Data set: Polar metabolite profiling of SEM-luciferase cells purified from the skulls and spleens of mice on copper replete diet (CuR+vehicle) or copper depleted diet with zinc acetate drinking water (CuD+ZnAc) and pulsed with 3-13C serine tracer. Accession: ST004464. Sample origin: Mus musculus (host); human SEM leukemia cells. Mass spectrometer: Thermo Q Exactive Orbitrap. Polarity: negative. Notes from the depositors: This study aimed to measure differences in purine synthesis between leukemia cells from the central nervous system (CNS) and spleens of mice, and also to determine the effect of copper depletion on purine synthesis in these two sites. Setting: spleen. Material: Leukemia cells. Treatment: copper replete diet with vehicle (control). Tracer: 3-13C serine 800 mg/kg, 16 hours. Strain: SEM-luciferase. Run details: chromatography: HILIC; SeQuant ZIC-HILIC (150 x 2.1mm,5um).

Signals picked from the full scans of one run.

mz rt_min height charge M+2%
512.105 7.99 4.9e5 - -
276.037 7.99 4.3e5 - -
297.883 7.99 3.6e5 - -
365.137 7.99 3.4e5 - -
202.030 7.99 3.2e5 - -
286.920 7.99 3.2e5 - -
603.161 8.01 2.2e6 1 -
404.016 8.01 1.4e6 - -
434.173 8.01 1.2e6 - -
492.079 8.01 4.0e5 - -
302.102 8.01 3.9e5 - -
407.065 8.01 3.1e5 - -
485.133 8.03 9.3e5 - -
610.207 8.03 8.6e5 - -
779.196 8.03 5.5e5 - -
368.039 8.03 5.3e5 - -
126.020 8.03 3.5e5 - -
678.140 8.05 4.4e6 1 11
693.124 8.05 2.8e6 1 -
435.079 8.05 2.5e6 1 -
538.084 8.05 1.9e6 1 -
503.056 8.05 1.7e6 1 -
232.984 8.05 1.6e6 - -
335.063 8.05 1.2e6 - -
80.965 8.05 1.1e6 - -
312.173 8.05 1.0e6 - -
135.945 8.05 9.6e5 - -
350.976 8.05 9.2e5 - -
259.985 8.05 8.6e5 - -
136.041 8.05 8.4e5 - -
181.967 8.05 7.8e5 - -
349.043 8.05 6.4e5 - -
157.124 8.05 6.1e5 - -
249.062 8.05 5.4e5 - -
234.981 8.05 5.3e5 - -
145.051 8.05 5.1e5 - -
144.031 8.05 4.9e5 - -
166.015 8.05 4.7e5 - -
263.085 8.05 4.3e5 - -
419.065 8.05 4.2e5 - -
698.084 8.07 3.3e6 1 34
203.020 8.07 2.4e6 - -
576.033 8.07 1.4e6 - -
326.189 8.07 1.3e6 - -
544.071 8.07 9.9e5 - -
478.070 8.07 8.0e5 - -
625.190 8.07 7.8e5 - -
574.173 8.07 7.2e5 - -
166.055 8.07 7.0e5 - -
493.054 8.07 6.6e5 - -
122.991 8.07 5.8e5 - -
251.078 8.07 5.4e5 - -
449.076 8.07 5.3e5 - -
79.957 8.07 5.3e5 - -
803.154 8.07 5.2e5 - -
205.160 8.07 4.9e5 - -
199.038 8.07 4.8e5 - -
256.237 8.07 4.4e5 - -
85.005 8.07 4.4e5 - -
138.986 8.09 1.2e6 - -
165.020 8.09 1.2e6 - -
88.004 8.09 1.1e6 - -
283.265 8.09 9.7e5 - -
254.035 8.09 8.5e5 - -
102.056 8.09 6.7e5 - -
100.041 8.09 4.3e5 - -
205.036 8.09 4.3e5 - -
152.036 8.09 3.1e5 - -
127.052 8.11 3.9e6 - -
316.035 8.11 1.5e6 - -
134.048 8.11 1.4e6 - -
114.056 8.11 1.2e6 - -
365.038 8.11 1.1e6 - -
596.087 8.11 1.1e6 - -
381.009 8.11 9.5e5 - -
102.020 8.11 8.3e5 - -
112.052 8.11 6.1e5 - -
429.050 8.11 5.9e5 - -
242.177 8.11 5.7e5 - -
336.328 8.11 5.7e5 - -
125.007 8.13 3.2e6 - -
119.035 8.13 2.8e6 - -
912.135 8.13 2.3e6 - -
163.062 8.13 1.6e6 - -
369.058 8.13 8.1e5 - -
557.145 8.14 2.4e6 - -
79.957 8.14 2.2e6 - -
721.103 8.14 1.6e6 - -
581.102 8.14 1.3e6 - -
129.039 8.14 1.1e6 - -
124.012 8.16 3.1e6 - -
963.152 8.16 1.9e6 1 -
352.123 8.18 2.7e6 - -
602.153 8.18 2.1e6 - -
455.161 8.18 1.5e6 - -
425.055 8.20 3.3e6 - -
874.098 8.20 2.2e6 - -
749.086 8.22 4.1e6 - -
550.069 8.22 3.8e6 - -
521.034 8.22 1.5e6 - -
